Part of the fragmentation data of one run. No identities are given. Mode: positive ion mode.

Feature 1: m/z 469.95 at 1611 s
441.2988 100
443.3152 37
442.3050 25
459.1791 13
459.3115 13
443.1970 11
327.0805 11
457.3490 11
457.3280 9
439.2046 9
444.3148 9
444.3030 8
383.1374 8
184.8873 7
455.3098 7
164.9207 7
57.0672 7
200.8607 6

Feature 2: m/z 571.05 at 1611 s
522.5956 100
531.2606 42
523.6166 42
533.2751 41
523.6038 39
133.0852 39
533.2978 29
184.8853 29
547.2205 27
532.2609 26
531.3901 22
531.2736 22
232.0691 21
545.3961 20
517.3267 20
164.9171 20
534.2838 19

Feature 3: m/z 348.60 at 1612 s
210.1108 100
326.9638 98
327.0780 48
327.9647 33
331.2064 33
328.9645 32
192.0970 31
340.3950 30
73.0474 29
328.0791 27
203.0492 27
109.0981 26
57.0672 25
95.0813 24
184.8892 23
69.0670 23
81.0669 21
332.3340 21
83.0826 19
324.3317 19
338.3468 19
266.9984 17
123.1154 17

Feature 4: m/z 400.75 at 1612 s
385.2396 100
385.2313 92
385.2231 64
399.1815 60
283.2564 59
311.2938 58
184.8853 55
283.2682 53
327.0805 53
386.9332 52
184.8892 44
385.2506 44
399.1758 44
164.9207 43
283.2635 43
326.9663 43
386.9277 42
399.1702 41
164.9171 41
215.1258 38
215.1278 38
69.0682 37
379.1935 37
386.9470 37
388.9406 36
311.2987 35
200.8627 33
381.3095 33
393.2937 32
385.2120 31
109.0967 30
73.0462 29
386.2294 29
109.1011 29
383.3298 28

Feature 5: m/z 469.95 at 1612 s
441.2988 100
443.3152 35
442.3020 25
459.1761 13
444.3148 11
383.1456 11
327.0729 10
443.2089 9
315.1571 8
439.2016 8
443.1911 8
457.3520 8
164.9189 7
57.0704 7
184.8892 7
457.3250 7
200.8607 7
109.0967 6

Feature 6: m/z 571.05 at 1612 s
522.5988 100
522.6052 77
533.2751 61
89.0570 57
533.2881 52
133.0852 48
531.2542 48
523.6005 47
533.2686 43
133.0819 43
232.0734 42
533.2816 39
89.0610 38
355.0667 37
547.2271 35
555.3286 30
522.6180 30
327.2100 29
371.2317 29
534.2870 29
523.5941 28
200.8627 28
355.0720 28
177.1122 28
533.2589 26
327.1973 26
531.2639 26
232.0883 24
531.2283 24
531.2444 24
515.2565 24
133.0787 23
443.3152 23
517.3586 23

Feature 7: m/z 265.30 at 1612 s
256.2605 100
256.2650 86
57.0682 30
102.0896 15
88.0739 13
257.2615 13
257.2660 12
71.0834 12
256.2987 11
102.0868 11
257.2705 11
256.2920 11
71.0857 9
55.0523 9
256.2875 9
145.0985 8
57.0724 8
144.1700 8
74.0585 8
95.0811 7
81.0693 7
69.0692 7
81.0667 7
67.0518 6
95.0838 6
158.1516 6
91.0510 6
95.0879 6
55.0502 6
263.0853 6
109.0965 5
257.2548 5
93.0673 5
131.0827 5
255.2345 5
135.1137 5

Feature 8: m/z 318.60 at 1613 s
161.0939 100
312.3591 94
312.3318 86
161.0975 72
312.3244 67
312.3393 62
135.0435 58
312.3492 57
232.0772 55
232.0708 43
311.2932 39
311.2858 34
57.0671 32
311.1595 27
312.3740 27
232.0836 26
204.0763 22
313.3697 20
313.3250 20
311.2808 20
161.1046 19
312.1780 18
313.3747 18
215.0245 18
69.0680 18
105.0295 17
57.0713 17
313.3598 16
71.0869 16
313.3325 15
311.1718 15
313.3548 15
184.8850 15
312.3095 15
204.0803 15
315.1815 14

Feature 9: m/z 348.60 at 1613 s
326.9631 100
326.9682 57
210.1084 52
57.0682 48
327.9615 35
327.0774 35
327.0723 30
327.0825 29
328.9664 27
328.9614 25
57.0713 23
327.9666 22
73.0448 21
203.0528 21
340.3866 20
121.0986 19
340.3918 19
203.0488 19
327.9767 19
324.3260 18
95.0879 18
328.9461 18
98.9832 18
328.9563 18
203.0568 17
184.8850 17
55.0523 16
109.0994 16
192.0947 16
266.9933 16
58.0619 16
331.2134 16
95.0838 16
328.0759 15
340.3607 15
326.9809 15

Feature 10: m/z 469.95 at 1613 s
441.2950 100
443.3115 36
442.2953 31
459.1753 16
443.1962 11
439.2067 9
327.0748 9
457.3421 9
444.3140 9
383.1422 8
57.0682 7
184.8888 7
459.2926 7
315.1590 6

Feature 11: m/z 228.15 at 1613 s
57.0682 100
55.0533 93
67.0530 78
215.1254 64
93.0673 63
79.0520 57
95.0825 56
88.0739 55
207.0289 53
95.0852 52
81.0667 52
203.0708 51
77.0381 47
105.0684 45
91.0524 43
207.0329 43
190.9970 43
81.0705 43
107.0824 42
119.0849 42
155.0685 42
69.0680 41
121.0986 41
120.0550 39
71.0834 37
107.0867 36
204.0783 35
226.0962 35
121.1017 35
83.0825 35
109.0994 34
91.0551 34
89.0568 33
111.0420 33
107.0461 33
67.0553 32

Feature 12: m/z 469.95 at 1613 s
441.2979 100
443.3144 34
442.3012 31
459.1753 12
327.0799 10
457.3481 10
184.8869 10
95.0838 9
109.1009 9
444.3110 8
439.1978 8
443.1992 8
57.0682 7
164.9204 7
443.1755 7
383.1312 7

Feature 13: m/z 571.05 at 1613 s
522.5914 100
523.5963 43
533.2870 36
547.2358 34
531.2531 33
517.3576 23
545.2410 23
531.2337 23
232.0751 22
133.0833 21
184.8869 21
563.3488 19
534.2795 19
549.4514 19
545.2542 18
515.2715 18
532.2567 18

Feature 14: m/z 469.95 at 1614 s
441.2987 100
442.2990 26
443.3033 26
457.3549 10
443.1969 9
444.3147 9
439.2074 9
184.8872 9
459.1790 8
443.2176 7
327.0779 7
315.1546 7
383.1373 6
444.3295 6
57.0672 5
85.0985 5

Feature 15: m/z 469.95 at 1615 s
441.2987 100
442.2960 29
443.3122 23
443.3240 20
327.0779 11
457.3459 10
444.3147 10
443.1851 10
443.2058 9
459.1700 9
383.1400 8
184.8891 8
439.2044 8
315.1570 8
57.0672 7
459.2783 6
444.1816 6

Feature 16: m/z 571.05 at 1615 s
133.0835 100
522.5955 78
522.6083 77
327.2023 72
522.6019 69
523.6004 53
177.1084 43
533.2782 43
371.2262 40
371.2316 39
533.2847 39
355.0666 33
415.2483 30
522.6147 29
327.1896 28
89.0596 28
549.4556 27
533.2684 27
531.2443 26
356.0751 23
523.6165 23
533.2587 23
533.2977 22
89.0556 22
531.2670 22
545.2583 22
523.5875 21
531.2604 21
164.9207 21
545.3501 21
547.2302 20
561.3689 19
184.8910 19
523.6100 19

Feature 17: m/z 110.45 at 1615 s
62.9274 100
55.0534 81
67.0531 66
79.0522 64
77.0369 63
91.0525 62
58.0641 56
65.0361 39
93.0431 34
80.9708 31
51.0210 29
64.9252 24
81.0681 23
80.9734 22
64.9275 21
53.0369 21
57.0682 18
69.0436 16
69.0670 15
59.0729 14
103.9520 14
66.0327 13
106.0638 12
55.0170 11
103.9549 11
105.0685 11
57.0322 10
79.0584 10
108.0668 9
107.0738 8
69.0716 8
80.0476 8
96.0776 8
108.0785 8
100.0729 8
70.0645 7

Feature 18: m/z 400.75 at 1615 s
385.2284 100
385.2229 72
385.2394 65
385.2450 65
283.2610 63
283.2682 49
327.0779 48
311.2937 42
399.1729 41
184.8872 40
311.2887 39
57.0704 37
386.2403 35
386.9331 34
121.1003 31
95.0840 31
164.9189 31
327.0677 29
386.9386 29
109.0995 28
109.0966 28
386.9248 27
85.0985 26
383.3241 26
283.2516 26
164.9135 25
369.1248 25
326.9611 25
399.1813 25
200.8607 24
383.3296 24
399.1897 24
399.1673 23
369.1302 21
379.1824 21
73.0450 21

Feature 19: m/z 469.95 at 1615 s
441.2986 100
443.3092 34
442.3048 27
443.1998 11
459.1760 11
457.3578 10
327.0804 10
441.2721 10
439.1956 9
457.3338 9
184.8834 9
57.0693 8
383.1428 8
460.1722 7
315.1570 7
89.0543 7
210.1087 7
232.0882 7
444.3265 6

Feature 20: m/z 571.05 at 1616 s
522.5922 100
522.6082 97
533.2846 58
515.2340 35
523.6003 32
531.2410 32
545.2451 31
184.8872 30
164.9189 28
549.4589 27
547.2334 26
133.0851 25
545.3533 25
531.2637 24
532.2510 23
547.3647 23

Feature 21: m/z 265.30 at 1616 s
256.2632 100
57.0682 30
256.2789 20
257.2619 15
88.0727 13
257.2664 13
256.3036 12
256.2879 12
71.0835 12
102.0898 11
102.0869 10
107.0826 10
257.2732 10
55.0534 9
69.0670 9
256.2991 8
158.1500 8
256.2946 8
109.0995 7
144.1719 7
81.0694 7
102.0926 7
105.0671 7
95.0840 6
116.1030 6
67.0531 6
95.0867 5
109.0966 5
259.2042 5
97.1013 5
74.0575 5
133.0981 5
121.1003 5
81.0669 5
83.0864 5
143.0867 5

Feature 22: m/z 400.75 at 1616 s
385.2339 100
385.2229 51
327.0779 50
385.2450 49
283.2587 49
283.2634 48
283.2705 44
399.1757 39
311.2912 35
399.1701 34
311.3011 33
109.1010 31
385.2174 31
184.8891 31
184.8853 31
73.0462 30
386.9220 28
383.3186 28
109.0981 28
386.9303 27
95.0826 26
283.2540 26
184.8795 26
386.9386 26
399.1841 24
386.2430 24
385.2505 23
81.0681 23
164.9153 23
119.0851 22
326.9611 22
200.8627 22
326.9662 22
383.3131 22
57.0672 22
57.0693 21

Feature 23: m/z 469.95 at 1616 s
441.2986 100
442.3078 28
443.3092 25
443.3358 16
439.2103 10
459.1760 10
444.3177 9
327.0804 9
457.3578 9
443.1969 8
457.3308 8
383.1372 7
184.8853 7
315.1620 6
164.9171 6

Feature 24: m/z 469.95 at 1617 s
441.2951 100
442.3013 29
443.3057 22
444.3112 12
327.0724 9
184.8869 9
383.1368 9
459.1724 8
443.1963 8
315.1591 8
441.3246 8
457.3513 7
109.1038 7
439.2068 6
57.0682 6
445.3060 6

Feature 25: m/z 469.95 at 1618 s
441.2951 100
442.3013 27
443.3086 19
327.0800 11
457.3273 10
443.2111 9
444.3112 9
459.1784 8
439.2097 8
383.1423 8
184.8831 7
443.1786 7
441.3305 6
315.1591 6
89.0582 6
232.0901 6
57.0692 5
164.9169 5

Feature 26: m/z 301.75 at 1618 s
161.0941 100
298.3096 64
135.0453 61
161.0887 55
135.0404 53
135.0371 42
161.0852 27
135.0485 25
91.0498 23
83.0825 23
57.0672 20
184.8890 19
109.0995 19
69.0669 18
95.0825 17
105.0685 17
69.0693 17
210.1106 16
298.2927 16
57.0693 16
95.0853 16
107.0839 16
121.0987 15
299.3167 15
55.0523 14
67.0530 14
81.0693 14
184.8852 14
71.0846 14
107.0868 13
299.3094 13
297.2220 13
297.2825 13
135.1187 12
71.0822 12
299.2584 12

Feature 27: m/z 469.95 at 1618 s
441.2984 100
442.3016 23
443.3089 21
443.2084 10
383.1425 10
439.2012 9
459.1787 9
184.8852 9
457.3305 7
57.0703 7
439.2159 7
327.0777 7
453.2180 7
200.8586 6
441.3249 6
315.1618 6
455.3423 5
444.2108 5
451.3163 5
444.3292 5

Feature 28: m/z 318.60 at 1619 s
161.0941 100
312.3545 93
312.3297 92
135.0437 54
57.0672 38
311.2885 37
313.3278 31
311.1573 26
95.0825 24
83.0838 24
98.9819 23
313.3601 22
67.0519 22
109.0995 21
215.0206 20
81.0681 20
232.0731 20
69.0693 19
154.1208 17
312.1684 16
313.2806 15
55.0513 14
89.0556 14
71.0834 13

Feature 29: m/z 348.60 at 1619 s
210.1106 100
326.9711 99
326.9609 95
210.1066 93
327.0828 52
57.0672 47
109.0980 47
327.9694 46
327.9593 45
340.3972 45
327.9643 42
328.9566 41
327.0726 39
57.0693 35
326.9787 35
73.0473 35
324.3213 34
184.8832 31
123.1138 31
69.0693 31
340.3843 30
328.9642 30
192.1007 28
73.0449 28
95.0839 28
200.8586 28
338.3413 27
341.2680 27
328.9515 26
334.2404 26
210.1188 26
203.0530 24
211.1109 24
328.1118 24
266.9981 24
109.1010 24

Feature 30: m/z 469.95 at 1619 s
441.2954 100
442.2957 27
443.3119 21
457.3305 15
459.1817 13
383.1453 11
57.0682 11
210.1086 11
444.3174 11
327.0802 10
439.1953 10
439.2100 10
184.8871 9
443.1966 9
443.2114 9
457.3486 9
443.1759 8
315.1543 8
460.1749 7
444.2138 7

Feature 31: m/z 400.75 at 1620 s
385.2312 100
283.2611 87
385.2395 71
184.8891 69
327.0754 61
311.2888 57
283.2682 56
73.0426 52
311.2962 50
386.9331 49
57.0683 48
327.0855 46
109.0996 45
95.0840 45
184.8834 44
399.1701 44
383.3104 41
385.2119 40
67.0542 40
311.3036 37
386.9276 35
164.9153 34
232.0925 34
399.1786 32
383.3351 32
71.0835 31
81.0694 31
107.0840 31
327.0652 30
89.0556 30
385.2202 30
399.2010 29
200.8587 29
67.0519 28
83.0826 28
385.2891 27

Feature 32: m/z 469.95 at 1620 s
441.2928 100
442.3019 30
443.3181 20
327.0754 15
459.1820 10
457.3219 9
439.1956 8
444.3266 8
383.1346 8
457.3549 8
109.0996 8
184.8834 8
443.2087 7
184.8910 7
315.1546 7
453.2153 7

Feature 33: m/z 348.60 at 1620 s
326.9637 100
210.1067 68
326.9713 61
210.1128 51
326.9764 47
327.0804 45
327.9646 41
203.0512 39
327.0754 36
57.0683 34
328.9594 33
328.9670 32
327.9697 32
327.9595 30
327.0677 28
327.0855 28
340.3923 25
73.0450 24
69.0670 23
192.0970 21
81.0707 21
67.0531 20
328.9543 20
57.0704 20
328.9466 19
81.0669 19
184.8853 19
326.9840 19
121.1019 19
95.0826 18
331.2063 18
192.0931 17
83.0813 17
327.9773 17
109.0996 16
331.2165 16

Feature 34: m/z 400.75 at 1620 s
385.2312 100
327.0754 99
385.2395 92
283.2587 82
327.0804 76
385.2230 75
184.8910 71
385.2533 67
386.9304 60
399.1841 60
109.0981 53
73.0450 52
164.9153 52
184.8834 52
57.0683 50
311.2987 49
107.0826 47
283.2729 46
386.2403 46
311.2912 46
164.9207 45
135.1155 39
83.0864 39
81.0694 38
386.2265 36
399.1729 36
95.0854 36
200.8627 35
383.3324 35
284.2637 34
369.1303 34
327.0652 33
109.1010 32
386.9414 32
121.0973 32
383.3407 31

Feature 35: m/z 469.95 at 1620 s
441.2987 100
442.2990 25
443.3122 15
459.1820 12
184.8853 10
457.3249 9
443.2058 9
439.1956 8
327.0804 8
383.1400 7
57.0683 7
439.3133 6
315.1546 6
457.3639 6
444.3088 6
164.9207 5
440.2082 5
455.3337 5

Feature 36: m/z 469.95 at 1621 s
441.2985 100
442.3017 31
443.3090 20
457.3397 11
457.3246 11
459.1758 10
383.1398 10
327.0778 9
184.8890 9
443.2026 8
444.3175 8
315.1544 8
439.2160 7
164.9170 7
109.0995 7
439.2013 7
57.0693 6

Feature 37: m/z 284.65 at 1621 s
57.0693 100
57.0672 97
267.0005 65
250.9648 61
88.0740 54
201.0437 53
266.9936 50
279.0898 49
102.0883 45
279.0945 43
71.0834 41
282.2766 34
95.0839 33
116.1044 31
55.0513 28
267.9946 27
81.0706 25
280.9503 25
67.0519 25
279.0851 24
69.0681 23
201.0517 22
268.9768 21
116.1090 21
282.2152 21
83.0851 20
251.9665 20
251.9598 19
72.0430 19
268.9975 19
268.9722 19
282.2719 19
85.0984 18
130.1187 18
268.9883 18
69.0646 17

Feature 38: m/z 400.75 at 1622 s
385.2283 100
283.2633 80
385.2420 65
184.8871 59
385.2338 58
57.0682 52
386.9329 52
73.0449 51
311.2960 49
71.0846 42
184.8833 41
109.0966 40
327.0752 37
311.2911 36
386.9274 35
327.0701 35
69.0681 34
164.9188 33
109.0995 33
383.3295 33
399.1812 33
57.0714 32
386.9384 32
385.2173 31
399.1952 30
95.0853 30
55.0534 29
283.2515 29
327.0879 29
95.0812 28
385.2503 28
123.1153 27
105.0685 27
297.2777 27
399.1755 27
399.1699 25

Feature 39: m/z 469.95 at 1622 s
441.2955 100
442.2987 27
443.3120 21
443.1938 13
439.2013 12
459.1758 10
327.0778 10
315.1569 7
457.3246 7
457.3547 7
184.8871 7
383.1398 7
444.3234 7
200.8606 6
448.3420 5
164.9152 5

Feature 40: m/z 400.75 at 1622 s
385.2366 100
385.2311 98
283.2610 86
327.0753 75
57.0682 70
327.0829 70
283.2539 69
385.2228 61
184.8890 57
164.9188 54
399.1784 52
73.0461 51
386.9302 51
57.0704 49
386.9385 49
311.2936 48
95.0853 47
109.0981 46
386.2457 45
311.2986 45
327.0676 43
399.1840 39
73.0437 37
311.2886 35
399.1672 35
395.3731 35
326.9610 34
121.0972 34
386.2319 33
386.2374 33
55.0513 32
81.0681 32
232.0946 32
69.0658 31
327.0930 31
200.8606 31

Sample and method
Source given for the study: Water
Material: river water passive sampler extract
Method: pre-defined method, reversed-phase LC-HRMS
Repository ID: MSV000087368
